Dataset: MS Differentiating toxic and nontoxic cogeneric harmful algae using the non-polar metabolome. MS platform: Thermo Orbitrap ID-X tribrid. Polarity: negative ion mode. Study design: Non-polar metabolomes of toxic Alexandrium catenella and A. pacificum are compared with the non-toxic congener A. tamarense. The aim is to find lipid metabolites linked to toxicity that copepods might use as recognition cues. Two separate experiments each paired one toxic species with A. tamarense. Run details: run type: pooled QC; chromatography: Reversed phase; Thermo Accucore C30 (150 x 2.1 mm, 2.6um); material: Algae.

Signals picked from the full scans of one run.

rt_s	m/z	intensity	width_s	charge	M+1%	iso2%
262	1498.006	1.7e5	4	1	121	-
263	743.532	5.9e5	4	1	44	-
263	971.554	4.9e5	5	1	74	26
263	749.473	3.3e5	4	1	48	-
263	869.500	2.2e5	3	1	59	-
263	483.454	1.5e5	4	-	-	-
263	607.530	1.2e5	14	-	-	-
263	651.532	1.1e5	3	-	-	-
263	509.459	3.0e5	8	-	-	-
263	549.490	2.5e5	4	1	28	-
263	781.547	2.0e5	4	1	58	-
263	611.452	2.0e5	6	-	-	-
263	479.448	2.0e5	7	-	-	-
263	774.495	1.9e5	4	1	68	-
263	981.487	1.6e5	6	1	86	-
263	647.598	1.6e5	8	1	42	-
263	1261.020	1.5e5	7	-	-	-
263	852.584	1.3e5	4	1	44	-
263	1524.005	1.3e5	4	1	94	-
263	255.233	1.2e5	6	-	-	-
264	740.547	5.7e5	4	1	56	15
264	658.472	2.7e5	5	1	52	-
264	578.479	2.2e5	6	-	-	-
264	713.491	1.3e5	7	-	-	-
264	664.597	1.2e5	15	-	-	-
264	721.503	3.3e5	5	1	46	-
264	705.531	2.8e5	4	1	36	-
264	719.452	1.5e5	4	1	41	-
264	764.511	1.5e5	4	-	-	-
264	728.547	1.5e5	4	1	45	-
265	1027.566	3.6e5	4	1	82	28
265	1099.664	2.5e5	3	1	73	-
265	239.060	2.4e5	8	-	-	-
265	223.029	2.1e5	6	-	-	-
265	313.079	2.0e5	8	-	-	-
265	173.435	1.9e5	8	-	-	-
265	1347.958	1.9e5	3	1	69	-
265	659.505	1.9e5	4	-	-	-
265	821.534	1.7e5	5	1	56	-
265	1355.001	1.7e5	3	1	90	-
265	642.490	1.4e5	7	-	-	-
265	1260.017	1.4e5	4	-	-	-
265	367.264	1.4e5	4	-	-	-
265	1347.012	1.3e5	2	-	-	-
265	784.496	1.2e5	3	-	-	-
265	1011.498	1.2e5	3	1	74	-
265	1373.956	1.1e5	3	1	108	-
266	660.501	6.5e5	4	1	34	18
266	772.522	3.7e5	4	-	-	-
266	997.519	1.7e5	4	1	71	-
266	915.545	2.7e5	5	1	49	-
266	1119.938	2.0e5	3	-	-	-
266	1286.032	2.0e5	6	1	94	49
266	815.506	1.7e5	6	-	-	-
266	165.041	1.7e5	9	-	-	-
266	607.458	1.7e5	3	-	-	-
266	1043.561	1.6e5	7	1	102	-
266	1118.934	1.5e5	4	-	-	-
266	1204.952	1.5e5	2	-	-	-
266	480.451	1.1e5	5	-	-	-
267	640.515	6.2e5	3	1	33	10
267	1185.994	4.2e5	3	1	74	29
267	552.465	1.9e5	4	1	36	-
267	614.496	1.7e5	4	-	-	-
267	691.624	1.6e5	4	-	-	-
267	910.590	1.2e5	6	-	-	-
268	677.547	3.1e5	7	-	-	-
268	755.532	1.5e5	6	1	60	-
268	1213.984	2.8e5	4	1	96	35
268	688.425	2.6e5	3	1	46	-
268	987.524	2.6e5	7	-	-	-
268	746.488	2.6e5	7	1	42	-
268	706.435	1.8e5	4	-	-	-
268	170.833	1.7e5	3	-	-	-
268	689.547	1.7e5	4	-	-	-
268	1039.596	1.4e5	3	1	53	-
268	1576.094	1.1e5	3	1	90	-
269	798.537	6.8e5	4	1	66	19
269	1337.026	6.8e5	4	1	84	35
269	841.521	6.4e5	4	1	48	-
269	837.529	4.3e5	2	1	34	23
269	765.483	2.9e5	4	-	-	-
269	793.514	2.6e5	3	-	-	-
269	847.443	2.4e5	2	1	60	-
269	689.511	1.8e5	7	-	-	-
269	902.567	1.3e5	3	-	-	-
269	630.487	1.2e5	3	-	-	-
269	485.274	3.3e5	3	-	-	-
269	1080.635	2.7e5	3	1	89	-
269	769.547	2.1e5	5	1	54	-
269	1007.612	1.9e5	9	-	-	-
269	864.548	1.5e5	3	-	-	-
269	987.525	1.5e5	2	-	-	-
269	991.634	1.4e5	4	1	72	-
269	903.636	1.3e5	3	-	-	-
269	779.534	1.1e5	2	-	-	-
270	439.252	7.2e5	3	-	-	-
270	1125.680	3.6e5	5	1	52	34
270	731.522	1.7e5	8	-	-	-
270	479.352	1.6e5	3	-	-	-
